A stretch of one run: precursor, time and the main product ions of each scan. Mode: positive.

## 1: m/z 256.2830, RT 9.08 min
91.1237	70
97.0993	75
98.0959	82
149.0993	100
166.0300	98
195.9095	70
221.8629	88
227.1278	88
233.0495	81
235.0648	65
238.2544	84
239.2536	63

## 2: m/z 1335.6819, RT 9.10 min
116.0703	56
226.9519	100
277.1587	64
372.0557	79
461.0917	74
489.9121	61
552.3834	56
610.2572	67
628.3256	58
651.2855	56
718.8499	64
721.4290	55
882.0527	59
1012.9747	58
1045.8907	62
1177.5474	58
1281.3766	62
1300.5908	58

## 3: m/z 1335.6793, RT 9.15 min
198.9573	63
226.9593	100
356.1331	84
407.0389	69
485.9083	59
583.8872	73
648.7595	76
660.2539	62
708.0877	66
791.7966	72
861.7771	62
871.6889	63
879.1422	63
958.5351	60
1130.7852	65
1259.2295	60
1262.6918	60
1299.6056	78

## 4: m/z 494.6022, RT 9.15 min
170.0489	46
214.2533	48
242.2891	45
270.3191	100
288.9225	99
295.0998	43
356.9071	45
368.0903	65
368.1246	45
368.6517	54
413.0222	45
425.1239	54
428.9067	52
440.2180	47
445.7209	53
468.3540	63
488.7679	61
492.5485	67

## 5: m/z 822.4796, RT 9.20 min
158.9616	28
339.1502	25
635.2631	20
651.2653	58
652.2649	24
653.2711	25
654.2587	23
665.2820	23
692.2940	19
710.2998	100
711.3038	34
712.3047	28
740.4133	20
764.3313	28
776.3711	20
777.3415	21
786.4719	19
792.4049	21

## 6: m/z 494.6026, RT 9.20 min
131.0804	34
168.0672	28
226.9576	61
242.2771	28
242.8501	30
271.1627	28
278.8875	31
288.9206	100
325.1170	27
344.8796	33
361.6670	39
362.9434	36
409.2903	28
410.0998	45
454.1963	40
459.9947	27
473.8174	28
492.5474	28

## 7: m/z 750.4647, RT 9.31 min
693.3535	4
709.3806	100
710.3832	38
711.3800	46
712.3825	18

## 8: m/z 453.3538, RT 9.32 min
158.9565	69
229.2381	100
246.8601	96
270.2589	84
318.1475	73
330.9079	69
371.1696	84
373.1695	80
375.7030	80
380.3261	82
385.1844	73
386.2356	73
387.1551	82
450.3662	78
451.3654	76

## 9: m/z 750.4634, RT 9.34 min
693.3516	5
695.3488	4
709.3809	100
710.3831	51
711.3802	52
712.3844	13
713.3804	7
736.3931	3

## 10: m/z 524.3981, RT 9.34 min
184.9791	9
186.0469	9
226.9541	8
236.9142	12
245.0875	10
250.8811	10
288.9265	11
318.8753	9
320.8647	11
332.2665	9
371.1695	9
386.1885	8
388.8504	9
469.3833	9
481.3875	11
515.1432	9
521.5922	10
522.5935	100

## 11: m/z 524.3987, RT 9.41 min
177.1187	9
243.9361	7
251.1679	8
271.3261	6
283.2805	7
288.9111	7
305.2830	7
317.1755	7
388.8573	13
431.2335	7
447.2633	8
456.8538	8
486.4341	7
492.4446	6
503.3250	7
508.2699	8
517.3583	8
522.5956	100

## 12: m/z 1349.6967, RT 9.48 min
53.0459	54
135.0790	71
226.9537	100
254.2301	55
298.0262	65
636.7786	60
669.2988	62
674.2911	65
693.7801	65
749.4286	71
804.4617	71
915.4695	57
1210.8490	65
1246.2360	65
1265.5360	60
1273.6398	58
1308.7166	80
1341.6521	55

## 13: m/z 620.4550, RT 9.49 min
199.0781	64
264.2317	59
267.9937	58
279.8886	55
303.0937	65
430.2554	81
435.3304	61
460.3404	65
460.4813	58
515.3471	61
530.7280	61
545.3030	57
548.5138	61
609.4076	66
617.6977	59
618.2944	64
618.4285	66
618.4662	100

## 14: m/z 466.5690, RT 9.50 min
200.0594	75
214.2524	100
233.9108	91
242.2856	79
268.9559	75
270.3252	85
286.8526	79
287.9658	72
336.2655	75
362.2239	100
377.3294	98
408.1524	75
417.1661	100
435.2013	72
439.0923	74
450.4517	98
456.1327	70
463.7799	81

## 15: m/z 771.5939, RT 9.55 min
126.9691	35
155.0579	38
158.9628	69
226.9482	55
316.1807	33
354.2516	35
362.9189	85
390.2189	35
430.9149	93
498.9042	71
524.2974	35
525.2901	57
634.8793	38
750.3939	35
752.4228	100
753.4298	86
754.3604	33
769.5112	51

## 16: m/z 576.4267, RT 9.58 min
159.0820	95
177.1190	78
190.0499	88
201.9633	84
295.1819	69
297.3087	88
303.1525	84
361.2016	86
374.9246	78
413.9974	78
450.2778	100
459.8793	79
507.1497	90
540.8532	83
544.3786	84
572.7952	74
573.9202	88
574.4025	86

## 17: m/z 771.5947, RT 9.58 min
226.9504	90
227.9529	100
236.1036	38
281.1182	38
289.1653	37
362.9220	59
430.9175	79
473.0725	48
498.9113	48
566.8907	61
635.8197	48
686.9468	42
747.8333	36
752.4232	47
753.4217	52
754.4058	51
767.1097	38
769.5234	90

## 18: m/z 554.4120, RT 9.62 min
127.0837	61
225.0402	60
283.2076	67
297.1203	53
306.8922	46
323.1112	48
356.2462	50
421.2399	81
430.9165	46
485.2994	52
510.9888	46
543.3750	55
543.8827	49
551.3317	48
551.8878	49
551.9449	60
552.3992	100
552.8871	78

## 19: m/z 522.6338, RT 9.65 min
157.1631	58
173.1561	56
181.1244	70
220.9308	68
270.2888	76
306.8956	59
311.1665	61
320.8629	100
336.1011	56
357.1481	55
388.8490	55
390.8527	65
407.8065	84
410.3782	58
421.2357	58
503.3128	58
507.4236	66
520.5842	87

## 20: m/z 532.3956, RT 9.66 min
226.9521	38
232.1367	57
233.1383	46
277.1724	41
292.8927	45
298.9306	45
340.1808	54
360.2269	46
395.7181	46
402.7952	45
430.3425	39
443.7701	39
465.0274	39
521.3627	40
521.8591	100
527.6981	52
529.3666	46
529.8669	45

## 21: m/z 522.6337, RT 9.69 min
159.1374	32
177.1616	36
184.8918	35
185.1338	42
188.1021	40
226.9516	31
231.1888	33
280.2685	34
306.8922	31
330.8433	31
381.3092	33
388.8447	34
393.2126	31
395.2117	40
453.2897	37
515.7452	33
520.5753	100
520.8323	40

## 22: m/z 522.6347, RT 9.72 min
214.1518	33
239.1683	34
252.8781	30
270.3163	100
309.9640	32
320.8656	50
388.8571	46
395.2317	52
519.5755	31
520.5869	67

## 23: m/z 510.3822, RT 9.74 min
106.9571	6
124.9282	5
133.0882	7
166.0973	6
187.0309	5
210.1173	5
232.1244	5
284.2899	4
284.3369	6
299.1677	5
346.0371	5
373.2121	6
383.0632	5
437.2215	5
442.8689	5
465.4305	5
495.4813	5
508.5815	100

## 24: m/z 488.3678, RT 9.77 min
160.9622	42
218.9092	43
226.9533	76
228.9580	47
253.0859	47
263.1716	42
295.0176	41
351.1972	62
352.9071	42
399.9442	52
419.2241	64
420.2718	41
421.2310	63
429.2857	43
476.1978	42
477.8405	42
485.3719	100
486.3476	50

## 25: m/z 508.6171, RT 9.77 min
123.1199	49
137.1310	56
232.1273	70
261.1708	49
264.2411	61
283.2908	70
294.1501	55
303.8942	52
308.8992	53
329.7000	65
379.9731	49
439.1454	100
474.3368	66
490.4847	56
492.5405	56
499.3557	62
499.8449	61
506.5613	57

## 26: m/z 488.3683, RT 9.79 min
216.9209	66
227.9506	92
265.1574	80
272.2350	70
351.7121	84
353.1877	74
392.3957	84
418.8780	72
461.2969	100
465.7651	86
478.8547	92
481.2599	76
484.8385	96
485.2855	72
485.3433	68
485.7880	72
486.3162	84
486.4698	92

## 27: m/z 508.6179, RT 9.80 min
100.0747	63
182.8986	65
216.9207	54
226.9489	52
232.1273	68
256.2932	66
261.1130	51
306.9005	100
323.8623	55
346.9518	61
365.3581	65
374.8821	59
378.3730	52
423.9102	66
439.1289	56
465.4131	55
499.3559	52
506.4194	65

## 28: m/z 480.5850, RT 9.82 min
136.0892	54
137.0426	74
149.0899	54
241.2713	56
242.2850	58
260.9301	60
308.0294	57
325.1100	72
325.1494	53
347.2376	69
351.2014	67
387.8921	56
429.6574	61
452.3664	62
463.4496	61
477.3455	60
477.4020	71
478.5439	100

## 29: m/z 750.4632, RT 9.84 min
693.3434	4
695.3530	3
709.3804	100
710.3832	36
711.3803	47
712.3806	23
713.3824	5

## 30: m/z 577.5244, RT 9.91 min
158.9608	37
181.0483	32
223.0968	34
226.9568	34
263.1317	32
304.9100	38
306.8902	69
307.9718	35
371.1560	32
385.8914	34
441.1138	42
444.8495	33
507.1382	56
510.3427	44
512.3809	38
573.4783	34
575.4144	59
575.4684	100

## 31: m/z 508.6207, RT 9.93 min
188.1035	18
226.9497	16
256.2953	12
270.3209	13
288.9132	12
346.9907	10
371.1638	18
409.2193	14
439.1369	10
447.3497	11
469.3595	14
470.7529	12
474.2824	14
476.7947	11
499.3576	15
505.4262	100
506.4275	54
506.5697	20

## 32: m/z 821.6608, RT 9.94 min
158.9661	94
184.9160	78
226.9504	72
227.9553	72
243.9454	81
268.9604	80
276.2007	91
281.1514	76
317.0785	87
351.2928	81
362.9219	85
397.2408	98
429.2711	91
507.1513	96
630.3140	83
705.3436	98
745.8442	100
818.4115	76

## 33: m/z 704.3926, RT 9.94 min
116.0712	27
226.9497	62
379.1686	14
430.9108	31
498.8979	38
566.9021	21
577.7703	25
579.2580	19
667.2835	15
685.2541	21
685.3224	98
685.8247	76
686.3218	100
686.8207	58
694.3258	17
694.8275	17
695.3237	22
695.8354	19

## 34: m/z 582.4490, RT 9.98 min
118.0825	25
158.9579	27
175.9412	25
194.1106	35
216.0555	29
226.9515	52
268.3077	25
291.1632	31
311.9260	25
447.9027	44
501.2706	25
543.1496	27
571.9198	25
575.8094	25
579.5002	100
579.6738	25
580.4109	26
580.4956	79

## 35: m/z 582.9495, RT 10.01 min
106.9502	25
145.0949	26
171.0299	34
214.1557	32
226.9690	26
242.8606	26
308.8904	26
318.1064	29
378.8892	26
379.1797	35
379.9240	31
413.2621	33
447.9186	45
456.8174	26
540.3524	30
579.4927	100
579.9479	40
580.4984	46

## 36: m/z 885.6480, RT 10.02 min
205.2012	3
226.9508	4
362.9260	3
413.2643	36
414.2691	8
430.9069	3
494.5652	47
495.2979	100
495.5676	22
496.3036	36
496.5671	11
497.3112	6
498.3093	3
591.2568	6
592.2520	4
593.2673	4
609.2654	3
609.3343	4

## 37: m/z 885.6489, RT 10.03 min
226.9510	6
258.9105	4
296.9295	4
301.1291	6
410.4720	4
413.2648	33
414.2672	11
476.8466	4
494.5644	74
495.2991	100
495.5683	38
496.3040	30
497.3068	4
536.3364	4
549.2496	4
591.2650	10
609.2624	4
610.2700	5

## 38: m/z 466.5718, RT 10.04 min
135.0041	73
205.9831	85
209.2142	79
228.9507	79
293.3028	77
324.3332	90
329.2539	100
339.8995	77
385.7252	73
435.0537	67
463.2750	73

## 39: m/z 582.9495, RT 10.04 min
109.1010	44
153.0705	42
158.9627	37
212.1485	52
243.9474	44
294.9321	40
308.8870	36
320.8594	40
375.7858	44
447.9001	37
451.3755	92
492.5442	36
536.5806	57
562.4807	39
579.4870	100
579.9327	37
580.5008	56
580.9783	36

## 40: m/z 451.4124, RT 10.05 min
132.9888	7
142.1502	6
195.1186	7
226.9581	6
245.9344	6
249.1433	7
251.9243	7
252.8726	6
303.1959	7
306.8914	8
323.2236	6
337.8558	8
407.3379	9
411.1700	8
413.2657	100
414.2772	18
432.2778	6
449.2903	6

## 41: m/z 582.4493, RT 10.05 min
152.9746	51
158.9682	60
226.9529	53
243.1775	70
244.8466	52
249.1570	56
272.1943	62
442.8665	64
444.8628	100
446.9123	61
447.9266	62
468.1491	53
491.3862	51
548.3243	52
567.3998	60
579.4852	78
580.4926	79
580.9260	66

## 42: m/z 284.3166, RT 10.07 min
125.1322	60
132.0085	67
137.1303	57
197.9891	55
202.9815	95
203.1516	100
219.7775	60
222.0132	58
228.8576	63
242.2475	57
243.2333	58
244.0968	79
261.8951	67
265.2435	67
267.2793	55
279.8970	55
280.6898	87
282.1445	63

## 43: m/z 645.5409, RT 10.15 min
145.1073	26
147.1181	38
150.0675	28
158.9631	50
189.0766	30
216.9286	25
292.9558	24
354.1667	26
362.9265	30
438.2395	25
574.5561	24
576.3748	26
579.4840	28
607.2994	26
611.4254	24
628.2931	100
630.2997	40
643.4511	68

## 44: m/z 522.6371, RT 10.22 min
115.1096	39
226.9528	47
252.8768	52
268.3028	39
270.3156	67
271.3205	56
304.8590	36
320.8605	100
330.8496	40
388.8485	65
404.9214	55
407.2832	39
435.4625	40
456.8430	36
482.7109	45
488.3361	46
519.5647	40
520.5674	36

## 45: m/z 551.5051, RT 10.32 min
214.1514	35
219.1155	51
254.2809	33
261.1132	38
270.2820	47
270.3213	35
276.9403	28
336.9440	31
394.3336	31
416.9785	33
449.3875	40
466.5258	28
482.1742	33
504.2815	29
531.4617	29
549.3669	40
549.4459	100
549.5255	60

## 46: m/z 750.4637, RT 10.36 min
693.3467	6
695.3521	5
709.3795	100
710.3831	41
711.3790	47
712.3823	15
713.3771	3

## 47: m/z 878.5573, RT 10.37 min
159.9687	26
218.9175	28
244.0197	28
294.9246	39
353.8414	26
388.8482	42
393.1557	26
456.8363	29
493.1622	31
494.5575	100
603.3934	28
607.2463	26
634.2433	26
702.8975	28
722.4149	29
835.2120	34
860.4843	30
876.4838	46

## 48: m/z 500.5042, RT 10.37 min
143.0011	6
155.0344	8
158.9638	17
184.8857	7
226.9501	100
228.9577	6
257.2682	6
259.0266	7
277.2607	6
328.8940	8
362.9193	23
388.8532	6
482.4579	11
483.4521	7
483.4887	7
484.4605	8
497.5710	10
498.3368	6

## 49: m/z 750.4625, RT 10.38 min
226.9507	4
653.3286	4
693.3570	8
694.3530	4
695.3467	4
709.3777	100
710.3797	52
711.3786	55
712.3773	21
713.3784	5

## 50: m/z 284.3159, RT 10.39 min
111.8453	56
153.1104	48
186.0384	52
192.0075	48
201.2084	49
233.8519	70
266.2838	100
282.1258	47

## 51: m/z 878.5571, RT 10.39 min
206.1123	54
226.9483	81
277.1911	53
330.2378	55
362.9261	56
481.5830	53
608.7722	84
651.2755	79
662.3857	57
687.3150	55
722.4191	100
781.4186	70
806.4442	77
834.4612	56
835.4615	82
838.4700	53
842.4988	80
860.4661	75

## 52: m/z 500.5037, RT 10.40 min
139.0808	12
158.9653	14
184.8881	21
226.9512	100
228.1362	10
256.2628	13
294.9374	10
299.0773	10
320.8615	13
331.1641	10
362.9268	22
388.8480	29
430.9042	16
466.8338	11
482.4561	32
483.4610	12
497.5779	15
498.5141	10

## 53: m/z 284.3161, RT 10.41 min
45.0439	49
102.1334	68
119.0930	44
135.0256	48
144.0956	60
156.1018	59
158.9664	57
191.9636	43
216.0100	51
216.9204	70
248.2468	100
268.3321	44
269.1280	48

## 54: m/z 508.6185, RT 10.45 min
157.0330	53
162.9347	43
188.1126	52
226.9485	53
244.0979	53
284.3264	52
306.8971	67
321.9277	48
329.2412	44
371.1689	97
372.1674	43
413.8269	47
414.7990	42
439.1475	64
452.0313	49
499.8536	44
503.6913	42
506.5650	100

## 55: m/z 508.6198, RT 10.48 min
158.9667	26
161.1363	29
226.9485	100
254.2773	34
256.2579	24
256.3008	44
282.1931	25
303.8940	28
304.8833	27
306.8950	28
318.7935	24
330.1009	33
352.8321	26
371.1693	41
439.2869	24
440.1673	29
473.4355	27
506.5765	45

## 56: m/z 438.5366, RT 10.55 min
100.1105	41
120.0569	45
158.9614	68
214.2518	74
215.2561	47
226.9578	36
237.0337	36
242.2804	52
305.9684	41
306.8913	39
315.1498	45
357.1449	43
369.1977	43
369.4042	47
371.1596	100
382.7511	40
401.1705	37
435.2966	41

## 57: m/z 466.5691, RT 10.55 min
158.9614	76
242.2868	100
252.8768	51
262.8455	47
308.1476	44
365.1295	44
397.2307	51
400.8079	53
463.3073	60
464.2886	44
464.4051	30

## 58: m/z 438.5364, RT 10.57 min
133.9827	51
191.2395	40
214.2519	96
215.2594	55
216.9207	78
232.8920	40
254.8682	47
301.1925	48
303.8944	44
307.9594	43
319.3698	48
321.8673	43
359.9962	40
371.1162	43
371.1630	100
372.1594	72
430.1150	48
436.2151	43

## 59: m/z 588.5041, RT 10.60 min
132.9941	78
150.0706	64
184.8859	88
221.1170	64
226.9501	96
252.8740	83
302.8616	60
304.2518	64
322.2316	58
351.1490	61
376.2809	100
456.8364	82
489.3507	59
524.8309	81
570.4403	74
572.5414	81
586.3521	61
586.4636	60

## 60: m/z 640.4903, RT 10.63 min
205.1572	68
214.1573	77
223.0237	58
226.9499	100
298.8857	49
372.1690	58
430.9181	53
432.9218	53
440.1639	57
471.8185	53
497.3573	55
502.3443	51
507.1480	83
550.7531	52
569.3528	52
575.5083	60
597.4666	56
611.4430	62

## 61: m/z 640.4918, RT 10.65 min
222.9106	53
226.9515	100
244.9692	56
262.9070	50
283.2640	59
284.2897	50
292.9263	47
302.2176	56
336.9269	84
430.9129	87
434.8445	66
438.8828	48
504.9739	58
507.1374	63
560.8616	52
577.8491	47
606.8702	60
638.4943	52

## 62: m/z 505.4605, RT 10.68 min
158.0919	56
184.8862	52
208.0712	58
226.9488	99
252.8786	56
280.2876	61
301.2081	60
334.8173	60
346.7882	58
371.1636	100
372.1725	65
373.1576	64
423.3772	53
435.0639	58
457.3091	56
474.8174	58
503.2757	61
503.8204	66

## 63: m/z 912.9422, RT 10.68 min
158.9693	10
218.9207	9
295.9408	10
362.9350	19
390.3600	8
430.9117	11
494.5630	100
495.5665	68
496.5714	14
537.2222	10
570.2445	9
587.2711	9
631.2457	17
840.0158	9
909.5494	17
909.6547	11
910.5652	13
910.6532	10

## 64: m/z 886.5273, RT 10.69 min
158.9642	39
226.9518	100
362.9259	42
430.9131	51
494.5708	37
495.5638	55
515.2491	43
531.2317	93
532.2385	37
549.2448	51
550.2531	37
559.2311	49
591.2592	98
609.2714	57
833.4943	46
843.4193	36
844.4283	40
868.4504	41

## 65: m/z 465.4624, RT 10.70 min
155.1436	65
184.8923	57
208.1171	70
226.9515	100
242.2855	53
337.0163	78
352.8138	51
370.3951	58
400.8236	65
414.7702	51
424.1534	45
430.8986	61
432.2710	62
450.8387	49
462.2648	42
463.3669	58
463.7879	68

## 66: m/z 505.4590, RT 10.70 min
174.0470	43
182.9117	55
184.8891	65
232.8946	51
235.1257	43
257.3004	42
270.3093	47
320.8721	100
334.0749	40
361.7910	46
371.1572	46
378.2098	46
388.8604	40
406.2276	46
441.2804	47
461.4158	47
474.3105	46
481.5835	41

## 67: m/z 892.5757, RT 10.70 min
180.0703	33
216.9208	100
226.9492	88
336.9359	34
473.8943	35
498.9016	35
610.2782	43
621.8475	34
624.4601	42
638.7922	36
874.5015	38
878.5469	38
888.4592	71
888.5574	64
889.4633	99
889.5757	46
890.4594	36
890.5858	44

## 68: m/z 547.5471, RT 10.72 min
158.9590	65
181.0840	61
184.8890	58
188.9871	66
226.9581	58
284.8168	59
333.9446	72
344.2368	73
371.1698	72
413.1759	66
448.0975	57
479.0986	58
544.2950	73
544.5290	92
545.3521	100
545.3846	62
545.3949	81
545.4815	73

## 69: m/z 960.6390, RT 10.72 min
158.9660	56
226.9506	100
279.9714	42
311.9213	40
336.9314	38
362.9270	40
430.9131	70
439.5168	42
441.3062	46
442.8814	40
536.8928	44
642.9844	39
654.2496	44
678.9647	47
716.4089	42
804.8904	40
924.5933	53
925.6052	52

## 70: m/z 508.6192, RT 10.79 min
131.0029	39
137.1333	39
188.1099	38
226.9505	100
229.0092	43
256.2709	66
290.2658	39
308.8887	47
371.1608	39
414.7708	45
441.2942	61
460.1607	40
500.0452	39
505.4119	44
505.5145	39
506.3566	42
506.4806	42
506.5347	56

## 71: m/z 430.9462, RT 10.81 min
97.9977	5
132.1192	6
158.9620	17
165.0935	7
184.8875	12
218.0714	5
226.8797	5
226.9508	100
227.9690	6
228.9705	5
252.8702	6
294.9472	6
318.8761	6
320.8669	9
364.9290	5
413.1967	5
429.3130	10
429.3690	6

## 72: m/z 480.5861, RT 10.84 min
208.2266	30
226.2115	34
228.2331	34
236.2417	61
237.2607	32
252.8835	30
256.2583	33
257.0776	35
303.1422	32
309.8234	29
321.8138	31
372.1672	29
441.2893	100
441.3543	29
464.4452	37
465.4627	49
477.4169	30
478.2455	31

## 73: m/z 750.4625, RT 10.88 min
119.9913	4
158.9619	4
174.1098	4
239.2010	3
430.9128	4
525.8463	4
649.7917	4
653.3109	5
693.3391	7
695.3467	5
696.3365	4
709.3765	100
710.3808	55
711.3777	52
712.3792	20
713.3842	6
746.8477	7
747.8521	6

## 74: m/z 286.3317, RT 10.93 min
121.0945	47
149.0043	46
203.8702	58
215.8809	52
216.9347	54
243.8875	59
261.8878	51
268.2860	53
284.2673	64
284.2931	81
284.3268	100

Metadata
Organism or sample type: Cyanobacteria
Acquired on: maXis
Preparation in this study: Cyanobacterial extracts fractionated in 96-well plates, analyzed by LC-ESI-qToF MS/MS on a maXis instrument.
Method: LC-ESI-qToF MS/MS, maXis
Study: Cyanobacteria
Repository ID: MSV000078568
